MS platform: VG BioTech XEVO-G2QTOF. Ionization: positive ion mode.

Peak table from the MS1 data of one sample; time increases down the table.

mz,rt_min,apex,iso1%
153.033,0.73,7.5e2,-
84.960,0.73,6.0e2,-
263.936,0.73,4.7e2,-
640.884,0.73,4.3e2,-
270.946,0.73,4.1e2,-
218.984,0.73,8.7e2,-
410.923,0.73,5.9e2,-
263.931,0.73,5.4e2,-
383.932,0.73,3.8e2,-
224.905,0.73,3.8e2,-
313.924,0.73,3.5e2,-
265.929,0.73,3.9e2,-
226.900,0.73,3.5e2,-
225.987,0.73,6.9e2,-
115.108,0.73,5.2e2,-
286.961,0.73,5.1e2,-
224.988,0.73,4.9e2,-
115.989,0.73,4.9e2,-
148.975,0.73,4.3e2,-
328.896,0.73,4.9e2,-
330.932,0.74,4.4e2,-
218.947,0.74,3.5e2,-
240.919,0.74,8.5e2,-
106.999,0.75,3.7e2,-
323.164,0.76,6.4e2,-
325.161,0.76,3.6e2,-
116.072,0.76,3.3e2,-
147.114,0.76,7.6e2,-
129.023,0.76,4.6e2,-
369.170,0.76,3.9e2,-
350.885,0.76,4.6e2,-
420.959,0.77,3.8e2,-
420.811,0.77,3.6e2,-
406.823,0.77,3.4e2,-
132.129,0.77,5.5e2,-
156.078,0.77,3.6e2,-
404.834,0.77,5.4e2,-
238.902,0.77,4.3e2,-
338.845,0.77,6.6e2,-
490.792,0.77,5.5e2,-
404.827,0.78,7.2e2,-
504.766,0.78,4.8e2,-
656.713,0.78,3.5e2,-
225.022,0.78,3.3e2,-
338.849,0.78,3.3e2,-
306.985,0.78,4.1e2,-
164.077,0.78,4.1e2,-
376.812,0.78,3.5e2,-
1132.464,0.78,4.5e2,-
740.665,0.78,3.5e2,-
291.849,0.79,8.5e2,-
102.055,0.79,3.4e2,-
322.863,0.79,9.4e2,14
796.627,0.79,7.9e2,-
642.836,0.79,5.2e2,-
306.988,0.79,4.8e2,-
444.799,0.79,4.5e2,-
190.909,0.79,4.0e2,-
543.742,0.79,7.1e2,-
132.134,0.79,5.1e2,-
572.750,0.79,3.6e2,-
1298.388,0.79,3.6e2,-
964.533,0.79,8.1e2,-
526.755,0.79,7.1e2,-
190.914,0.79,5.2e2,-
207.885,0.79,4.3e2,-
528.754,0.79,4.0e2,-
1132.461,0.80,7.5e2,39
1130.479,0.80,5.3e2,-
798.616,0.80,3.9e2,-
189.162,0.80,9.5e2,20
794.631,0.80,9.4e2,-
712.653,0.80,8.2e2,-
1048.518,0.80,6.7e2,-
207.891,0.80,6.3e2,-
1130.458,0.80,6.0e2,50
1384.336,0.80,5.4e2,-
461.771,0.80,4.3e2,-
882.576,0.80,4.0e2,-
444.793,0.80,3.7e2,-
293.851,0.80,4.9e2,-
1046.503,0.80,9.1e2,42
358.836,0.80,4.6e2,-
462.765,0.80,9.7e2,-
1300.393,0.80,5.9e2,-
1468.302,0.80,3.7e2,-
1298.413,0.80,3.6e2,-
796.615,0.81,9.5e2,-
376.807,0.81,9.1e2,-
964.544,0.81,8.0e2,-
336.990,0.81,3.6e2,-
628.690,0.81,9.5e2,-
442.798,0.81,9.1e2,-
315.948,0.81,4.8e2,-
123.928,0.81,4.5e2,-
1130.439,0.81,3.5e2,-
402.978,0.81,3.4e2,-
670.840,0.81,9.4e2,-
502.911,0.81,6.0e2,-
880.561,0.81,5.2e2,-
